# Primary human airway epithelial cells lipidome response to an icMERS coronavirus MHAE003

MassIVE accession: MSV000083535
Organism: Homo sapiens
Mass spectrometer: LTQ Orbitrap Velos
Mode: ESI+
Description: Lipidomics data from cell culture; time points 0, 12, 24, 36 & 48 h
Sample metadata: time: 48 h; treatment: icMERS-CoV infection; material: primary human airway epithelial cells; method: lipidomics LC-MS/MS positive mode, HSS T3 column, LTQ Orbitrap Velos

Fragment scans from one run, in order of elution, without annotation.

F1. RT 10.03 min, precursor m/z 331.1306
83.098:79 175.076:599 181.139:67 209.192:45 227.127:64 231.165:371 275.161:999 285.299:31 313.283:163 314.237:37

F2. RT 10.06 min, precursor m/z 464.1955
216.163:29 376.424:38 377.407:24 404.336:30 407.237:161 408.227:295 418.510:24 419.464:51 447.307:999 448.132:27

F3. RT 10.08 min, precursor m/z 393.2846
319.365:13 333.389:25 335.411:38 337.329:17 357.439:19 361.335:31 374.419:43 376.435:999 377.072:137

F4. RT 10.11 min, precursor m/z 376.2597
209.185:127 213.224:58 293.326:721 302.245:320 306.327:140 331.328:605 341.352:58 344.259:97 358.382:999 359.350:287

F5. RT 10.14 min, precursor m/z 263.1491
97.065:22 113.154:24 135.175:48 141.120:999 149.186:124 205.261:75 219.261:28 221.268:74 233.272:24 246.074:52

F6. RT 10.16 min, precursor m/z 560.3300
156.165:490 174.162:999 174.784:79 387.372:36 423.288:38 424.286:40 515.440:31 541.304:34 542.460:643 543.403:64

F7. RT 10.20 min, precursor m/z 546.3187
142.138:414 160.168:720 417.339:41 483.497:70 486.374:70 501.441:44 527.535:44 528.481:999 529.500:152 537.828:39

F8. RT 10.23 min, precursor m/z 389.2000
175.015:28 176.019:24 177.022:15 231.080:23 233.084:29 276.072:24 277.074:45 331.128:27 332.134:299 333.135:999

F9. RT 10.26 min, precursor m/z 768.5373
284.356:22 302.287:48 385.383:482 424.511:23 467.518:999 468.213:55 585.572:615 707.745:38 724.665:21 750.801:62

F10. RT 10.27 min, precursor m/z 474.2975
362.380:215 387.301:999 411.442:253 416.375:85 429.479:258 439.519:120 442.495:109 455.448:142 456.498:466 457.396:294

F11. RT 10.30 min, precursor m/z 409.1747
140.097:132 271.260:51 305.348:41 345.393:60 351.352:82 363.365:99 364.359:66 374.439:67 390.431:324 391.425:999

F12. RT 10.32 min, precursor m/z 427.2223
129.171:156 269.263:938 287.287:227 315.371:254 363.412:173 381.387:356 382.383:296 395.358:256 409.402:999 410.407:453

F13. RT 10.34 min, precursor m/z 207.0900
119.063:819 123.149:354 135.099:56 137.120:387 138.104:118 151.909:54 165.173:257 165.947:90 179.180:149 189.233:999

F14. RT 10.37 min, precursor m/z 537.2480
149.045:577 150.044:155 167.055:239 281.051:399 282.051:587 299.061:835 300.062:999 345.976:224 415.035:172 416.036:684

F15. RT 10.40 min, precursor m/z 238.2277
124.159:253 126.131:67 138.151:205 139.144:313 181.192:55 195.248:46 196.143:48 219.252:34 220.238:111 221.265:999

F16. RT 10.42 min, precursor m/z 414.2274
105.065:145 145.150:97 233.177:143 249.161:727 351.383:214 369.234:999 379.423:117 395.408:118 396.383:288 397.345:252

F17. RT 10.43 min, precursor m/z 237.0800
116.968:999 119.049:118 121.101:32 134.978:111 152.989:32 179.143:42 181.122:30 195.036:980 219.174:39 237.082:36

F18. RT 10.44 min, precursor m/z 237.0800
119.082:134 137.154:65 153.196:104 177.184:69 179.233:154 181.171:91 191.228:85 195.112:999 201.230:61 219.277:650

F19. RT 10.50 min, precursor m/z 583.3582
168.206:320 216.213:464 217.016:33 286.337:38 298.297:45 369.372:999 451.436:199 523.453:37 538.518:43 565.644:56

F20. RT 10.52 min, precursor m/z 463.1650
147.117:56 275.008:507 331.130:44 332.134:34 351.039:319 376.260:50 405.120:30 406.126:132 407.101:999 463.164:490

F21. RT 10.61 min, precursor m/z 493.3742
380.448:94 392.424:999 393.435:300 394.413:115 433.394:13 435.493:25 448.534:14 461.407:12 475.512:44 476.475:53

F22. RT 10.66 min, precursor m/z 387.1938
101.060:19 175.015:115 227.047:11 231.078:70 275.068:91 331.130:999 387.193:116

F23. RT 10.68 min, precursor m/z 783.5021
374.429:158 392.398:999 393.450:22 496.585:14 517.418:14 553.694:13 577.066:14 605.694:19 724.036:13 765.663:117

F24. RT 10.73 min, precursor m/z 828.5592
224.156:352 546.548:190 643.766:479 741.753:999 747.919:169 770.833:232 783.688:248 795.162:135 810.623:407 811.727:377

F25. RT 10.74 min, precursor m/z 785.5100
392.442:494 393.399:999 394.383:646 497.416:119 631.703:125 745.557:132 753.620:119 767.779:330 768.657:402 777.152:327

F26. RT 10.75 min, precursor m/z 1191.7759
615.456:381 803.374:155 887.784:292 902.698:167 903.706:999 1024.546:154 1041.729:145 1131.651:242 1133.673:158 1155.841:166

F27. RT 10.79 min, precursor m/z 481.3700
313.350:10 345.394:25 392.426:286 393.485:999 394.412:428 395.228:23 396.046:14 421.471:23 436.940:11 463.417:60

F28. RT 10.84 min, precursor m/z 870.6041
344.378:45 684.869:78 685.917:999 785.540:44 789.661:45 803.735:248 821.876:48 839.345:62 852.557:92 853.843:75

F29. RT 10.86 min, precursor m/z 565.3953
392.416:999 393.299:40 507.550:14 546.676:22 547.593:589 548.530:14

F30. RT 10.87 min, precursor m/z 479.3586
122.842:31 172.165:30 198.840:30 214.860:31 308.196:597 310.132:32 340.210:33 374.243:393 392.254:999 479.356:54

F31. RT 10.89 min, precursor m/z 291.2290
151.073:96 207.113:17 221.151:999 234.124:14 291.229:260

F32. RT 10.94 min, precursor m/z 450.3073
162.051:64 182.851:55 298.743:50 308.196:681 335.815:61 374.241:430 383.680:58 392.253:999 428.902:58 450.309:88

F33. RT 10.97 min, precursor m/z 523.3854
132.137:999 376.424:47 392.304:110 393.391:52 463.330:47 465.462:119 478.483:86 491.389:81 505.341:499 506.434:69

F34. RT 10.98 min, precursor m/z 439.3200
149.060:45 308.196:234 309.200:642 310.203:999 327.078:131 375.249:89 376.249:662 383.139:125 393.257:156 394.260:962

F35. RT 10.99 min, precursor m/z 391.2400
222.123:46 289.178:556 306.181:842 307.185:960 308.166:19 363.248:19 367.013:10 373.236:46 391.242:999

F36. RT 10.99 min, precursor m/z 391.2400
223.224:31 289.312:999 290.206:50 306.311:944 307.301:843 308.286:149 309.281:12 363.373:44 372.333:18 373.441:84

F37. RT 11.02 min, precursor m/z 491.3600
100.112:467 308.197:262 374.244:208 379.269:13 392.254:999

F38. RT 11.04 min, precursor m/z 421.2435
149.059:36 235.118:45 236.126:73 253.128:44 291.194:748 320.184:32 337.023:65 375.251:285 376.259:999 393.087:54

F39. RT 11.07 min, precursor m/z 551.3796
142.106:64 160.132:143 392.349:999 393.265:22 491.415:12 495.385:18 519.304:14 532.881:29 533.509:390 534.376:16

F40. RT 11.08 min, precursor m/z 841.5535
450.280:84 656.867:270 674.671:101 756.477:88 759.793:147 783.578:103 806.802:125 809.626:154 823.886:405 824.804:999

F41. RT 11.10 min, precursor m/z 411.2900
233.226:179 337.408:118 351.351:325 353.350:125 365.380:127 375.461:126 379.462:200 392.431:108 393.464:999 394.422:227

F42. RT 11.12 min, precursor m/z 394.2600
208.115:35 281.195:104 282.200:29 308.197:173 309.200:520 310.203:999 374.239:45 375.248:33 376.250:631 394.260:353

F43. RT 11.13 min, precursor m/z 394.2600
281.322:19 308.334:32 309.329:108 310.308:50 374.454:26 375.392:999 376.354:511 377.121:28

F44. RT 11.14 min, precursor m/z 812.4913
95.086:18 109.101:15 110.021:42 120.966:175 184.074:14 207.998:999 441.241:19 605.550:228 627.532:96 714.560:16

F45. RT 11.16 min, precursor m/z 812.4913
208.044:811 605.814:746 627.716:639 714.817:430 725.697:999 759.834:69 777.774:72 780.696:86 794.649:179 795.469:199

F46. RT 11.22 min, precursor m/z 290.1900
149.131:76 168.183:53 207.254:158 230.255:40 233.275:64 234.174:999 234.799:121 271.268:496 272.243:628 273.187:285

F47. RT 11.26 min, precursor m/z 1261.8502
717.733:168 971.122:541 979.718:271 991.047:234 1092.176:412 1175.105:245 1176.783:999 1199.224:444 1219.165:180 1234.649:425

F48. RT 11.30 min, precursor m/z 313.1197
83.108:539 175.090:222 175.920:60 183.169:87 227.215:56 254.296:50 257.204:999 271.289:519 285.357:55 296.289:49

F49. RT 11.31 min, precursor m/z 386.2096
250.317:31 323.298:291 326.231:46 330.319:44 340.413:35 341.384:241 350.360:56 351.324:58 368.434:233 369.335:999

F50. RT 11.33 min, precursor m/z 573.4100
182.196:999 183.026:51 316.367:61 383.382:46 392.396:246 539.503:363 541.478:49 555.499:77 556.488:56 562.526:69

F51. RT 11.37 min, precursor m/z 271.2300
154.171:213 161.161:95 187.221:262 195.179:207 197.189:629 207.205:92 215.240:939 236.223:217 243.170:999 243.979:229

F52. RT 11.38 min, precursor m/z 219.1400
107.134:109 135.085:206 149.140:914 159.140:96 161.130:130 163.195:225 175.185:76 177.204:217 191.137:254 201.227:999

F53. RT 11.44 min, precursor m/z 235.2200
113.122:430 133.165:21 135.154:999 149.195:75 167.159:140 175.210:320 179.152:49 193.235:59 198.254:74 207.173:59

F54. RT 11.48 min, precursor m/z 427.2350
101.060:22 111.044:44 129.054:35 140.107:999 149.023:110 193.049:197 217.086:123 261.112:43 341.065:232 359.076:225

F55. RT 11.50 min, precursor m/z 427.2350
140.103:856 269.303:698 287.355:168 341.091:546 367.224:170 381.395:163 395.381:236 408.490:166 409.405:999 410.435:756

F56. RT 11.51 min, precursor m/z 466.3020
319.275:280 320.279:185 337.250:47 338.308:32 375.401:14 376.346:17 421.403:999 422.340:822 422.974:51 449.481:12

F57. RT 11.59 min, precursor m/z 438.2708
261.955:40 291.194:109 298.200:325 308.197:248 309.200:537 337.186:73 338.232:999 375.247:409 392.252:105 393.257:843

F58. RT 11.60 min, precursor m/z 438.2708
338.387:205 339.149:12 393.444:423 421.403:999 422.212:26

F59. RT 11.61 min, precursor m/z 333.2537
211.196:121 259.302:85 273.241:64 275.339:60 277.296:72 287.314:195 291.269:48 297.345:62 315.344:999 316.338:55

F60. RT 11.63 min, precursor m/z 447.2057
329.338:55 335.293:43 353.309:703 387.427:42 389.368:39 391.293:999 415.386:48 429.458:186 430.494:87 431.265:246

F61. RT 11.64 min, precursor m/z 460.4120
140.138:103 209.213:18 348.407:999 349.072:85 397.330:12 403.350:13 404.350:30 415.397:13 442.462:21 443.419:17

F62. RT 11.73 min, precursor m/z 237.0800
116.968:999 121.101:20 134.978:96 152.989:30 163.148:16 179.143:17 181.122:52 195.036:703 219.138:20 219.173:27

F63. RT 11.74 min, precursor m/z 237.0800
135.116:46 140.151:32 154.150:32 177.210:69 179.226:90 181.233:135 191.183:40 195.156:999 218.255:33 219.280:478

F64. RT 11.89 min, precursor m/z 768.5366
102.091:15 166.159:47 184.169:589 285.181:32 302.196:79 385.269:229 467.348:318 628.417:16 668.447:148 768.537:999

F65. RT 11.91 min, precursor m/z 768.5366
302.353:33 385.382:175 467.479:999 468.083:50 585.620:20 628.665:16 668.629:307 710.561:26 733.657:16 750.829:60

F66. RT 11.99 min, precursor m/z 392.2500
207.113:55 224.139:28 289.178:17 290.184:29 306.181:45 307.185:138 308.197:999 374.244:420 392.254:220

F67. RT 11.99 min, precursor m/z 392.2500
289.322:31 290.353:26 306.374:19 307.350:72 308.348:173 309.053:21 374.418:999 375.109:102

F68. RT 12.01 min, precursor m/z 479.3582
367.406:108 392.420:999 419.390:63 420.482:26 421.421:67 434.526:26 447.538:42 460.448:31 461.493:221 462.377:58

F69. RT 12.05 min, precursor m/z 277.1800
93.070:43 95.086:133 109.101:91 137.096:228 149.060:338 149.096:49 155.106:999 221.117:82 259.169:101 277.178:838

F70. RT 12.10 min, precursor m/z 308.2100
106.917:125 109.101:126 159.084:84 207.112:999 224.139:642 247.208:119 253.154:92 276.881:117 290.214:122 300.266:108

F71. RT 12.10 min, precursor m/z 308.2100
147.160:130 207.264:999 210.199:160 224.232:793 225.170:144 226.268:131 248.232:244 251.306:317 291.178:664 299.922:188

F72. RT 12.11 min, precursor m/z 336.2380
135.049:13 151.970:16 221.253:19 224.265:16 235.260:94 252.242:18 277.281:26 291.325:999 292.306:67 300.366:39

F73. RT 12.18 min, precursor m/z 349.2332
149.102:246 233.240:70 247.238:95 289.306:139 291.363:151 293.303:133 303.353:134 313.259:149 331.341:999 332.298:139

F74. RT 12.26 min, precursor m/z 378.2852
149.134:72 227.170:69 266.305:608 277.333:73 294.337:94 315.361:169 318.309:108 333.376:181 360.387:999 361.365:466

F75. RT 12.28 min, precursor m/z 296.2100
137.033:14 184.211:12 199.222:38 213.251:21 223.259:347 239.260:52 240.274:35 250.313:33 277.333:41 279.313:999

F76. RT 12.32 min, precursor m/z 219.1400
135.168:138 145.168:165 149.113:352 159.131:161 161.205:176 163.139:354 177.945:65 191.227:143 201.176:999 202.186:58

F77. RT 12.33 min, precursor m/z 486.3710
347.354:259 374.405:999 423.408:509 426.346:218 431.284:396 441.398:529 451.486:243 468.452:678 469.478:886 474.748:480

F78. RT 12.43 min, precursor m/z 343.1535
149.109:819 205.233:232 220.278:317 221.168:999 243.283:204 283.298:139 285.343:162 287.180:336 315.310:114 326.379:224

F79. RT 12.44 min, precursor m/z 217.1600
95.115:999 133.112:87 135.163:244 147.072:64 149.099:98 155.079:52 158.032:89 161.137:247 176.143:85 189.245:56

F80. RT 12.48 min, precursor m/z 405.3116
155.095:54 170.221:999 171.084:69 321.356:23 345.384:59 346.407:24 349.433:53 359.410:44 387.453:430 388.443:98

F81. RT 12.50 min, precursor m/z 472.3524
388.392:104 409.383:460 412.392:180 414.446:143 416.304:97 427.302:645 437.424:269 440.413:117 454.419:858 455.411:999

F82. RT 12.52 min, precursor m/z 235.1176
113.128:76 117.040:107 149.159:211 161.185:100 175.220:74 177.162:322 179.027:928 189.181:152 217.217:999 217.901:88

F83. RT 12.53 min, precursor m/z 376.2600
209.235:102 230.847:265 302.296:193 306.289:105 320.373:118 331.409:199 332.401:69 357.409:250 358.353:999 359.343:299

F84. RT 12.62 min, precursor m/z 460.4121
140.135:478 353.357:309 387.365:246 388.366:999 403.366:197 404.341:660 405.300:333 415.431:117 442.358:280 443.369:201

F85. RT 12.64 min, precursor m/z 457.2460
335.011:194 339.294:155 357.433:225 393.477:511 397.293:466 411.468:386 412.475:299 425.518:215 439.531:999 440.502:248

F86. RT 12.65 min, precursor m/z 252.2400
140.167:999 154.077:107 166.087:74 167.102:16 180.925:666 196.188:64 197.214:21 209.203:12 220.238:46 220.841:13

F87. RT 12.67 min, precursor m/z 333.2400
149.174:63 195.224:29 203.219:30 211.246:110 221.213:26 255.272:138 275.170:53 291.287:47 315.331:999 316.247:79

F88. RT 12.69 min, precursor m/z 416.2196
331.330:29 353.426:175 355.347:38 359.425:28 360.391:43 370.456:56 371.401:219 384.413:83 398.470:240 399.411:999

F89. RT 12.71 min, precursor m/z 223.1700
121.159:74 139.071:328 153.139:405 166.155:915 167.193:999 167.954:55 203.213:57 205.236:901 206.233:53 207.151:118

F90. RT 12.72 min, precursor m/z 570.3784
385.332:286 459.539:256 485.443:283 507.654:318 510.540:309 525.395:385 535.631:314 538.513:358 552.520:952 553.474:999

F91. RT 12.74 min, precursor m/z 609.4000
227.258:134 355.170:69 549.466:17 551.468:18 577.408:19 590.700:14 591.714:70 592.630:315 601.051:999 601.870:14

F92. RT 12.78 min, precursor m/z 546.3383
407.489:88 425.497:791 456.560:213 457.554:999 467.532:90 483.524:323 485.521:306 498.925:151 528.541:89 529.493:87

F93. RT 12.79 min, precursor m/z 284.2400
154.125:124 182.207:117 186.220:211 209.223:96 224.201:155 227.269:92 238.253:203 252.308:165 265.289:429 267.325:999

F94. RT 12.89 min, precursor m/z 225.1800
71.100:114 109.120:207 123.120:426 127.069:152 137.138:182 141.140:162 151.166:198 179.226:493 207.246:999 208.206:115

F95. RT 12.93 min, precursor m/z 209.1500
95.127:50 121.122:37 135.032:106 141.174:28 153.199:61 167.109:96 181.216:73 191.203:999 192.243:70 193.215:29

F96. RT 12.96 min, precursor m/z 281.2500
123.145:115 145.125:205 169.205:156 179.185:59 181.203:63 207.249:54 221.228:95 223.246:62 245.296:312 263.313:999

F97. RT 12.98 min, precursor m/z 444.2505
287.067:66 343.130:999 360.192:20 399.193:237

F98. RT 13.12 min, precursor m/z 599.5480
140.167:40 348.367:61 374.416:24 460.543:622 486.594:115 487.572:999 488.515:35

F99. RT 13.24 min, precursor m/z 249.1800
109.101:54 135.080:181 149.096:95 151.075:103 175.112:152 177.091:154 178.094:355 179.098:75 193.122:999 230.162:139

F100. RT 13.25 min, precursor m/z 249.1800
118.155:235 135.123:604 149.154:533 152.137:221 165.213:247 175.211:797 203.228:424 221.198:345 230.267:999 232.163:422
